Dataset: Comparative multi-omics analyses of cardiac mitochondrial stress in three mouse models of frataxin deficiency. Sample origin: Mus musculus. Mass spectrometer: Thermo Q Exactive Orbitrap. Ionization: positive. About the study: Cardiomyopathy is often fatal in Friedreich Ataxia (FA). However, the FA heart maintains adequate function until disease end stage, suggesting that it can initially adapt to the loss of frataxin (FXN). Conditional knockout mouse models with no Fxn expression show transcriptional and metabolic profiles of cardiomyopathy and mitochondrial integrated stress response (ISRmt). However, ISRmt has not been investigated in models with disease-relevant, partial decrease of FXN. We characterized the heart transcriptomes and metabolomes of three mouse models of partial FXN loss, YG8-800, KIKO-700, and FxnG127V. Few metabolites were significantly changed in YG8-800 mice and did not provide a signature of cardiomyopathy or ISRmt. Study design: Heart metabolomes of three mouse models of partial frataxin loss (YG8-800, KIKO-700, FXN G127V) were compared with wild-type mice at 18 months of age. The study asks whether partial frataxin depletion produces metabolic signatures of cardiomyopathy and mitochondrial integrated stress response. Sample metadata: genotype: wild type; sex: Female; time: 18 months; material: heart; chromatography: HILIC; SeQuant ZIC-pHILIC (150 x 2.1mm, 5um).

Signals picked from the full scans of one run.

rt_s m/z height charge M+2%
259 225.030 8.4e4 - -
259 259.174 3.7e4 - -
260 132.066 5.2e5 - -
260 212.149 3.6e4 - -
263 358.207 1.9e5 1 -
263 174.149 1.3e5 - -
263 217.105 4.7e4 - -
263 386.238 4.0e4 - -
263 192.138 4.0e4 - -
266 208.170 7.5e4 - -
267 254.118 1.1e5 1 -
270 164.143 1.4e5 - -
270 235.913 4.4e4 - -
271 208.118 2.2e5 1 -
271 183.074 1.2e5 - -
271 233.915 5.3e4 - -
271 152.948 4.9e4 - -
272 303.200 1.1e5 - -
272 168.066 8.5e4 - -
273 252.109 1.9e5 - -
273 232.118 8.7e4 - -
273 250.009 5.5e4 - -
275 161.092 1.7e5 - -
275 219.145 8.8e4 - -
275 121.051 5.1e4 - -
276 142.086 2.0e5 - -
276 200.139 6.8e4 - -
279 80.948 5.3e4 - -
280 192.069 5.7e4 - -
280 309.023 3.6e4 - -
282 134.076 1.8e5 - -
282 178.123 1.2e5 - -
282 128.082 4.5e4 - -
282 187.097 4.0e4 - -
284 236.113 5.4e4 - -
284 351.001 3.5e4 - -
285 206.118 2.7e5 - -
285 304.155 3.9e4 - -
286 328.212 9.7e4 - -
286 210.112 6.4e4 - -
